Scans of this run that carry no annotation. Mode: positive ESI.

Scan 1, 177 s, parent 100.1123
m/z | Height [%]
:--- | :---
53.042 | 4
55.058 | 100
83.088 | 74
100.114 | 64

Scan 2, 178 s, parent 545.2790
m/z | Height [%]
:--- | :---
98.984 | 1
119.088 | 2
131.029 | 2
144.943 | 2
165.030 | 8
183.040 | 17
229.002 | 37
379.108 | 13
435.168 | 100
545.280 | 43

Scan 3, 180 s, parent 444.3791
m/z | Height [%]
:--- | :---
59.062 | 100
100.111 | 6
217.968 | 34
324.235 | 84
399.240 | 41

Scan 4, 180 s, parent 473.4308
m/z | Height [%]
:--- | :---
59.061 | 40
88.077 | 100
88.113 | 78
413.259 | 13
473.437 | 44

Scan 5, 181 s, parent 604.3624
m/z | Height [%]
:--- | :---
74.098 | 52
531.265 | 100
587.323 | 76
587.355 | 19

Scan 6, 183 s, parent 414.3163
m/z | Height [%]
:--- | :---
83.087 | 5
88.077 | 42
88.114 | 100
89.061 | 5
100.114 | 50
101.117 | 20
107.072 | 10
107.970 | 7
119.086 | 4
263.124 | 5
275.258 | 68
277.264 | 6
329.246 | 31
331.092 | 5
353.942 | 25
373.236 | 8
397.325 | 4
414.313 | 74

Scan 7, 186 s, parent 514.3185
m/z | Height [%]
:--- | :---
55.055 | 2
83.087 | 1
100.114 | 14
119.088 | 11
135.055 | 3
135.079 | 4
168.989 | 1
403.035 | 4
415.198 | 11
415.214 | 4
497.411 | 4
514.319 | 100

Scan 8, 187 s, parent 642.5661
m/z | Height [%]
:--- | :---
59.064 | 4
100.109 | 3
245.237 | 4
263.229 | 7
281.248 | 25
299.263 | 4
317.265 | 4
317.279 | 3
357.306 | 5
361.235 | 42
362.236 | 41
561.490 | 4
589.460 | 6
593.481 | 16
625.361 | 8
625.447 | 26
625.513 | 32
642.560 | 100

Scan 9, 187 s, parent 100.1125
m/z | Height [%]
:--- | :---
53.042 | 5
55.058 | 100
83.088 | 66
100.115 | 59

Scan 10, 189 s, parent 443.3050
m/z | Height [%]
:--- | :---
309.210 | 49
323.227 | 100
341.242 | 2
383.248 | 16
383.285 | 6
425.257 | 1

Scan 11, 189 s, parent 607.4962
m/z | Height [%]
:--- | :---
323.226 | 100
367.275 | 1
431.379 | 5
487.209 | 2
607.492 | 67

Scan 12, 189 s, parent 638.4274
m/z | Height [%]
:--- | :---
59.064 | 17
553.266 | 1
582.244 | 5
593.363 | 4
620.302 | 2
621.285 | 4
621.317 | 8
638.427 | 100

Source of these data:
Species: Homo sapiens
Material: plasma
Method: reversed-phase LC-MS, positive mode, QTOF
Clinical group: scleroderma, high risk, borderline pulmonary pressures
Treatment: rest
Data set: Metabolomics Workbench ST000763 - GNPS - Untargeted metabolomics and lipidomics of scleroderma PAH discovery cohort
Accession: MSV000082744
